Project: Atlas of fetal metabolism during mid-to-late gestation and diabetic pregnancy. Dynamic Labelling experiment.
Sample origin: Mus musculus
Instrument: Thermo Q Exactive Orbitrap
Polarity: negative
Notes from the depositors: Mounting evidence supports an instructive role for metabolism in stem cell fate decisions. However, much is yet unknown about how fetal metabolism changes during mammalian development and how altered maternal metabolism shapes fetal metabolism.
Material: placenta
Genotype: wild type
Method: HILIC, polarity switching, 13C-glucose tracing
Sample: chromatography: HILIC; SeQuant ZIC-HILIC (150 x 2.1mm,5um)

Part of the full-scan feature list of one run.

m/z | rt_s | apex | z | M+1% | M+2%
205.1587 | 750 | 1.2e4 | - | - | -
180.0654 | 750 | 9.3e3 | - | - | -
184.0603 | 750 | 9.1e3 | - | - | -
139.0057 | 753 | 1.8e5 | - | - | -
110.0234 | 753 | 1.7e5 | - | - | -
386.0072 | 753 | 1.6e5 | - | - | -
117.9273 | 753 | 1.2e5 | - | - | -
216.0503 | 753 | 1.0e5 | - | - | -
192.9103 | 753 | 8.3e4 | - | - | -
284.0404 | 753 | 7.2e4 | - | - | -
273.8825 | 753 | 6.9e4 | - | - | -
196.9022 | 753 | 6.9e4 | - | - | -
358.0173 | 753 | 6.6e4 | - | - | -
350.8595 | 753 | 6.1e4 | 1 | 23 | 18
407.9888 | 753 | 5.3e4 | - | - | -
172.0603 | 753 | 4.5e4 | - | - | -
379.9990 | 753 | 4.4e4 | - | - | -
462.0028 | 753 | 4.3e4 | - | - | -
424.0350 | 753 | 4.1e4 | - | - | -
401.9809 | 753 | 3.5e4 | - | - | -
118.9255 | 753 | 3.4e4 | - | - | -
176.8941 | 753 | 3.3e4 | - | - | -
274.8798 | 753 | 3.3e4 | - | - | -
440.0203 | 753 | 2.2e4 | - | - | -
411.0885 | 753 | 2.1e4 | - | - | -
467.1394 | 753 | 1.6e4 | - | - | -
270.8879 | 753 | 1.5e4 | - | - | -
199.0965 | 753 | 1.4e4 | - | - | -
88.9867 | 753 | 1.4e4 | - | - | -
440.8709 | 753 | 1.3e4 | - | - | -
177.9019 | 753 | 1.2e4 | - | - | -
380.9045 | 753 | 1.2e4 | - | - | -
313.0034 | 753 | 1.2e4 | - | - | -
492.8641 | 753 | 1.1e4 | - | - | -
236.9097 | 753 | 9.5e3 | - | - | -
189.0757 | 757 | 2.0e4 | - | - | -
484.8782 | 757 | 1.6e4 | - | - | -
338.8946 | 757 | 1.0e4 | - | - | -
383.2124 | 760 | 1.7e4 | - | - | -
225.0752 | 760 | 1.6e4 | - | - | -
178.9018 | 760 | 1.1e4 | - | - | -
282.8993 | 760 | 9.8e3 | - | - | -
180.0324 | 760 | 9.4e3 | - | - | -
209.1009 | 763 | 2.0e5 | - | - | -
192.0743 | 763 | 8.2e4 | - | - | -
249.0937 | 763 | 6.7e4 | - | - | -
170.0922 | 763 | 4.7e4 | - | - | -
315.0654 | 763 | 4.7e4 | - | - | -
307.0781 | 763 | 2.1e4 | - | - | -
398.2066 | 763 | 1.9e4 | - | - | -
293.0835 | 763 | 1.7e4 | - | - | -
376.1625 | 763 | 1.6e4 | - | - | -
260.8918 | 763 | 1.3e4 | - | - | -
359.8793 | 766 | 1.2e4 | - | - | -
134.8933 | 770 | 2.7e4 | - | - | -
255.0390 | 770 | 1.0e4 | - | - | -
103.0023 | 770 | 8.8e3 | - | - | -
218.9098 | 773 | 1.2e4 | - | - | -
298.8951 | 773 | 1.0e4 | - | - | -
386.1811 | 773 | 9.2e3 | - | - | -
307.9943 | 776 | 2.1e4 | - | - | -
110.9385 | 776 | 9.2e3 | - | - | -
284.0234 | 776 | 8.7e3 | - | - | -
236.9206 | 780 | 2.3e4 | - | - | -
458.8376 | 780 | 1.6e4 | - | - | -
294.8878 | 780 | 1.4e4 | - | - | -
172.9643 | 780 | 1.2e4 | - | - | -
364.8882 | 780 | 1.2e4 | - | - | -
136.9416 | 780 | 8.7e3 | - | - | -
208.9335 | 783 | 1.2e5 | - | - | -
286.9113 | 783 | 7.7e4 | - | - | -
210.9305 | 783 | 5.1e4 | - | - | -
420.8538 | 783 | 3.1e4 | - | - | -
256.8950 | 783 | 1.6e4 | - | - | -
268.9007 | 783 | 1.6e4 | - | - | -
287.9107 | 783 | 1.5e4 | - | - | -
216.9209 | 783 | 1.4e4 | - | - | -
347.9866 | 783 | 1.3e4 | - | - | -
417.1788 | 783 | 1.1e4 | - | - | -
114.9349 | 783 | 1.0e4 | - | - | -
288.9083 | 787 | 3.6e4 | - | - | -
219.9389 | 787 | 2.4e4 | - | - | -
258.9027 | 787 | 2.3e4 | - | - | -
96.9834 | 787 | 2.2e4 | - | - | -
246.0564 | 787 | 1.3e4 | - | - | -
311.9009 | 787 | 1.2e4 | - | - | -
300.9024 | 787 | 1.2e4 | - | - | -
491.9897 | 787 | 1.1e4 | - | - | -
264.1598 | 787 | 1.1e4 | - | - | -
133.9904 | 787 | 1.1e4 | - | - | -
381.8611 | 787 | 9.9e3 | - | - | -
377.1411 | 794 | 1.4e4 | - | - | -
209.9332 | 794 | 1.2e4 | - | - | -
470.0075 | 794 | 1.0e4 | - | - | -
419.8575 | 794 | 9.5e3 | - | - | -
194.9387 | 797 | 9.6e4 | - | - | -
320.8947 | 797 | 8.3e4 | - | - | -
310.9013 | 797 | 5.6e4 | - | - | -
132.9221 | 797 | 2.2e4 | - | - | -
329.8952 | 797 | 1.1e4 | - | - | -
154.9520 | 797 | 1.1e4 | - | - | -
329.0295 | 797 | 9.6e3 | - | - | -
358.8794 | 801 | 5.3e4 | - | - | -
254.9064 | 801 | 1.6e4 | - | - | -
166.0604 | 801 | 1.6e4 | - | - | -
240.8888 | 801 | 1.5e4 | - | - | -
103.0387 | 801 | 1.2e4 | - | - | -
140.9849 | 801 | 9.9e3 | - | - | -
418.8298 | 801 | 8.8e3 | - | - | -
160.9683 | 801 | 8.8e3 | - | - | -
292.8908 | 804 | 1.2e5 | - | - | -
233.9233 | 804 | 8.8e4 | - | - | -
234.9207 | 804 | 5.8e4 | - | - | -
380.8613 | 804 | 3.7e4 | - | - | -
398.8717 | 804 | 2.4e4 | - | - | -
293.8903 | 804 | 2.2e4 | - | - | -
209.0896 | 804 | 2.0e4 | - | - | -
250.0358 | 804 | 1.3e4 | - | - | -
325.1835 | 804 | 1.2e4 | - | - | -
166.0473 | 804 | 1.1e4 | - | - | -
436.8560 | 804 | 1.1e4 | - | - | -
305.2148 | 804 | 1.0e4 | - | - | -
184.9368 | 804 | 9.9e3 | - | - | -
380.9045 | 804 | 9.7e3 | - | - | -
108.0203 | 804 | 9.5e3 | - | - | -
336.8799 | 804 | 9.1e3 | - | - | -
467.1397 | 804 | 9.0e3 | - | - | -
319.8983 | 808 | 2.2e4 | - | - | -
78.9655 | 808 | 2.0e4 | - | - | -
94.9761 | 808 | 1.9e4 | - | - | -
355.0968 | 808 | 1.6e4 | - | - | -
167.0526 | 808 | 1.4e4 | - | - | -
172.9489 | 808 | 1.4e4 | - | - | -
136.0390 | 808 | 9.3e3 | - | - | -
298.9127 | 811 | 8.6e4 | - | - | -
279.9059 | 811 | 2.9e4 | - | - | -
272.0180 | 811 | 2.5e4 | - | - | -
313.9302 | 811 | 2.4e4 | - | - | -
507.9616 | 811 | 1.0e4 | - | - | -
156.9538 | 815 | 6.3e4 | - | - | -
408.8999 | 815 | 1.8e4 | - | - | -
214.9384 | 815 | 1.1e4 | - | - | -
547.9540 | 815 | 1.1e4 | - | - | -
315.0407 | 815 | 1.1e4 | - | - | -
99.0075 | 815 | 9.8e3 | - | - | -
411.0886 | 815 | 9.4e3 | - | - | -
280.9022 | 818 | 9.4e4 | - | - | -
297.9164 | 818 | 2.3e4 | - | - | -
396.8348 | 818 | 9.9e3 | - | - | -
215.0461 | 822 | 5.9e4 | - | - | -
329.9236 | 822 | 4.0e4 | - | - | -
407.9007 | 822 | 3.3e4 | - | - | -
312.9027 | 822 | 1.5e4 | - | - | -
235.9527 | 822 | 1.1e4 | - | - | -
250.9469 | 825 | 1.7e5 | - | - | -
156.9505 | 825 | 2.6e4 | - | - | -
330.8590 | 825 | 1.8e4 | - | - | -
274.9244 | 825 | 1.7e4 | - | - | -
281.9019 | 825 | 1.7e4 | - | - | -
256.9144 | 825 | 1.6e4 | - | - | -
357.8831 | 825 | 1.5e4 | - | - | -
393.8613 | 825 | 1.5e4 | - | - | -
374.8520 | 825 | 1.3e4 | - | - | -
182.9302 | 825 | 1.2e4 | - | - | -
98.9506 | 825 | 1.1e4 | - | - | -
221.9349 | 825 | 1.1e4 | - | - | -
154.9395 | 825 | 1.1e4 | - | - | -
430.8721 | 825 | 9.6e3 | - | - | -
95.9843 | 825 | 8.9e3 | - | - | -
136.9350 | 829 | 2.0e4 | - | - | -
137.9392 | 829 | 2.0e4 | - | - | -
311.1680 | 829 | 1.8e4 | - | - | -
430.8174 | 829 | 1.4e4 | - | - | -
498.8307 | 829 | 1.4e4 | - | - | -
496.8363 | 829 | 1.3e4 | - | - | -
154.9527 | 829 | 1.1e4 | - | - | -
168.0571 | 829 | 1.1e4 | - | - | -
297.1522 | 829 | 1.0e4 | - | - | -
163.1116 | 829 | 9.8e3 | - | - | -
180.0654 | 829 | 9.3e3 | - | - | -
392.0308 | 829 | 9.2e3 | - | - | -
406.9012 | 832 | 1.7e5 | - | - | -
330.9207 | 832 | 2.3e4 | - | - | -
251.9464 | 832 | 1.8e4 | - | - | -
379.8647 | 832 | 1.0e4 | - | - | -
269.1026 | 832 | 9.8e3 | - | - | -
198.9656 | 832 | 9.8e3 | - | - | -
314.8852 | 836 | 1.6e5 | - | - | -
238.8909 | 836 | 3.8e4 | - | - | -
310.9136 | 836 | 2.7e4 | - | - | -
510.8746 | 836 | 1.4e4 | - | - | -
238.8999 | 836 | 1.2e4 | - | - | -
394.8589 | 836 | 1.1e4 | - | - | -
242.1754 | 836 | 8.9e3 | - | - | -
206.0458 | 839 | 1.0e5 | - | - | -
392.8622 | 839 | 7.2e4 | - | - | -
299.9125 | 839 | 1.7e4 | - | - | -
412.8616 | 839 | 1.4e4 | - | - | -
172.9645 | 839 | 1.2e4 | - | - | -
195.9383 | 839 | 1.1e4 | - | - | -
